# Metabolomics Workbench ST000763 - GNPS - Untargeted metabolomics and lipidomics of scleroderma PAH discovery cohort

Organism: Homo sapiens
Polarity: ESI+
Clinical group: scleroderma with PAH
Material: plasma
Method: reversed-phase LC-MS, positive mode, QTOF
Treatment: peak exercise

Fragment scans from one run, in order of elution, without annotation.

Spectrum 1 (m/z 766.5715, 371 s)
184.073 <26.7>
623.502 <1.4>
624.505 <2.1>
625.507 <19.3>
758.566 <63.4>
766.567 <100.0>

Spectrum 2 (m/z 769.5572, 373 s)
184.073 <41.0>
185.076 <4.0>
575.500 <3.0>
597.482 <10.4>
721.474 <14.5>
758.565 <100.0>
759.565 <18.1>
760.568 <3.0>
761.574 <2.2>

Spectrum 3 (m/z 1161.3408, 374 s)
184.071 <11.9>
597.489 <5.6>
721.478 <10.8>
730.576 <3.1>
732.623 <2.3>
746.556 <2.8>
746.577 <6.0>
747.489 <3.2>
758.566 <74.1>
759.571 <9.0>
760.570 <5.8>
780.551 <100.0>
781.549 <11.9>
783.571 <3.3>
784.581 <39.3>
785.585 <4.0>
785.610 <3.3>
806.566 <57.2>
806.623 <2.4>
807.558 <9.9>
808.595 <4.6>
1161.343 <66.9>

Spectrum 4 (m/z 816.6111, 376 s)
184.073 <46.0>
629.547 <2.1>
630.555 <2.0>
631.552 <14.0>
675.540 <3.4>
758.566 <100.0>
784.578 <2.8>
808.581 <24.1>

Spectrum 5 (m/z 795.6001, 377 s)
184.073 <18.9>
601.518 <2.9>
623.499 <9.9>
747.493 <11.4>
748.498 <2.3>
784.581 <100.0>
785.582 <17.7>
786.589 <3.1>
787.588 <2.4>
790.570 <3.6>

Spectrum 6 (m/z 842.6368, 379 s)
184.074 <11.9>
784.582 <100.0>
842.628 <35.5>

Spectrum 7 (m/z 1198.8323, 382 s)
184.071 <6.5>
623.498 <7.0>
747.485 <11.0>
748.500 <2.0>
759.579 <2.1>
772.588 <3.1>
784.579 <46.5>
785.583 <17.5>
786.570 <2.5>
786.592 <3.0>
792.586 <10.3>
793.587 <11.5>
794.595 <13.9>
796.582 <6.2>
798.600 <2.4>
806.560 <100.0>
807.564 <53.5>
808.585 <20.9>
809.590 <2.6>
820.567 <2.2>
830.563 <11.1>
830.588 <3.9>

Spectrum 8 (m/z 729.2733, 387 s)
125.002 <6.3>
184.073 <100.0>
588.517 <11.7>
712.516 <4.8>

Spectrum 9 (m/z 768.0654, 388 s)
125.001 <2.5>
184.073 <93.6>
185.077 <4.4>
579.533 <100.0>
626.519 <4.8>
627.524 <5.1>
734.565 <4.8>
751.546 <8.5>
766.136 <2.2>

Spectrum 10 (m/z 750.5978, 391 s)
184.073 <28.7>
266.283 <2.7>
267.287 <3.1>
279.268 <2.8>
280.271 <3.1>
363.289 <4.1>
364.260 <34.4>
365.263 <45.8>
366.266 <24.0>
385.273 <55.8>
386.276 <100.0>
387.279 <78.6>
509.284 <6.1>
510.288 <7.0>
607.506 <3.8>
608.511 <6.0>
609.515 <67.5>
732.519 <8.1>
748.139 <3.6>

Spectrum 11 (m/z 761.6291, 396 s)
86.098 <4.6>
125.000 <10.7>
184.073 <100.0>
184.857 <4.3>
184.962 <5.9>
185.075 <39.5>
496.340 <3.0>
497.343 <4.1>
505.347 <2.0>
578.520 <2.9>
759.159 <19.3>

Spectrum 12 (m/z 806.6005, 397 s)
184.073 <21.7>
185.075 <0.8>
760.583 <18.4>
761.584 <16.5>
762.586 <1.0>
806.598 <100.0>

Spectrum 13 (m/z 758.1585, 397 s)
125.000 <2.6>
184.073 <100.0>
185.076 <11.4>
740.609 <3.3>

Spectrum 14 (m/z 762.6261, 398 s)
86.098 <2.3>
125.000 <5.5>
184.073 <100.0>
185.076 <57.4>
186.077 <30.6>
760.152 <10.3>

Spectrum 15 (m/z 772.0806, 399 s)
125.000 <2.8>
184.073 <100.0>
185.076 <17.0>
186.077 <3.6>
723.491 <3.0>
724.493 <2.3>
760.580 <18.2>
761.584 <16.6>
772.073 <5.7>

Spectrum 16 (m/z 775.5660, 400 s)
184.074 <10.5>
385.273 <90.0>
386.277 <100.0>
390.276 <52.7>
391.279 <40.3>
508.280 <4.7>
509.279 <6.7>
634.525 <42.4>
757.537 <6.2>

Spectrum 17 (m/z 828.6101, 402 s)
184.073 <12.2>
769.509 <1.5>
770.601 <11.5>
772.586 <0.6>
828.608 <100.0>

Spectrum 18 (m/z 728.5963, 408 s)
236.236 <5.8>
264.268 <4.7>
337.273 <6.2>
338.277 <9.8>
339.280 <5.8>
390.278 <3.5>
391.279 <5.1>
392.282 <3.6>
530.529 <3.3>
548.538 <14.8>
587.537 <100.0>
710.590 <31.6>

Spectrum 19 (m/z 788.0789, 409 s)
86.098 <2.4>
125.001 <5.7>
184.073 <100.0>
185.076 <25.5>
186.078 <2.6>
785.080 <3.2>

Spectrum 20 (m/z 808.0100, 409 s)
184.073 <37.3>
185.075 <2.7>
603.535 <3.5>
625.513 <16.0>
749.505 <20.1>
786.596 <100.0>
787.600 <58.3>
788.600 <28.3>

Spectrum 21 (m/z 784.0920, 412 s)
124.999 <2.3>
184.072 <100.0>
185.076 <9.1>

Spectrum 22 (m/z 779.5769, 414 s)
184.074 <6.4>
185.075 <1.6>
360.261 <1.0>
361.264 <1.1>
419.314 <0.9>
420.311 <1.1>
474.330 <0.8>
637.552 <2.5>
638.555 <29.5>
720.527 <1.0>
720.577 <2.1>
720.594 <0.9>
721.592 <39.3>
744.618 <0.9>
767.585 <0.8>
768.540 <1.9>
779.572 <100.0>

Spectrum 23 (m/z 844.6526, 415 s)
184.073 <13.4>
786.596 <100.0>
788.610 <2.1>

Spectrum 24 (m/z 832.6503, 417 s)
184.072 <46.8>
185.077 <5.4>
413.250 <4.5>
528.343 <5.2>
604.537 <30.1>
627.524 <10.0>
649.516 <39.6>
689.948 <4.9>
744.578 <11.5>
745.568 <44.5>
773.502 <67.3>
774.598 <100.0>
812.609 <13.7>
813.620 <7.3>

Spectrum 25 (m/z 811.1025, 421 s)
124.999 <3.0>
184.073 <100.0>
185.078 <7.3>
762.602 <6.7>
763.612 <3.2>
784.572 <10.1>
785.583 <6.3>
786.582 <4.4>
787.594 <5.5>
809.022 <3.4>
809.596 <3.1>
811.090 <21.9>

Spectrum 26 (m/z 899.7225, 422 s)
184.074 <9.5>
219.172 <3.0>
317.286 <2.2>
812.610 <100.0>
817.593 <5.2>

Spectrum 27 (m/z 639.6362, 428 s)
88.114 <34.0>
264.271 <2.8>
282.282 <1.9>
454.134 <0.8>
510.188 <1.3>
516.507 <0.9>
534.521 <13.4>
540.528 <1.2>
552.530 <6.2>
622.308 <3.7>
639.634 <100.0>

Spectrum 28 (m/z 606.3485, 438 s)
213.164 <8.3>
215.144 <18.1>
216.147 <14.8>
223.053 <41.1>
224.056 <23.1>
241.063 <13.5>
243.176 <8.2>
244.178 <9.8>
271.207 <38.7>
272.210 <47.4>
279.115 <100.0>
280.119 <87.1>
297.126 <19.8>
298.129 <16.5>
335.178 <70.0>
336.182 <95.5>
343.087 <14.9>
344.090 <12.8>
361.098 <8.8>
494.195 <24.6>
550.257 <38.3>
604.384 <9.1>

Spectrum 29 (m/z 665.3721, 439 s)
159.082 <6.9>
177.092 <3.9>
215.142 <12.1>
223.053 <2.8>
259.071 <8.3>
271.205 <6.5>
279.120 <4.2>
297.127 <3.8>
301.148 <5.0>
315.134 <4.3>
361.093 <5.7>
417.160 <5.2>
455.142 <2.9>
511.206 <12.2>
549.247 <5.1>
567.261 <66.2>
605.314 <27.6>
623.327 <100.0>
630.539 <9.3>
647.604 <4.9>
648.432 <3.7>
665.372 <71.6>

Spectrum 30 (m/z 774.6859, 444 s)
125.000 <3.2>
184.073 <100.0>
185.076 <30.6>
756.643 <10.9>
772.181 <4.4>
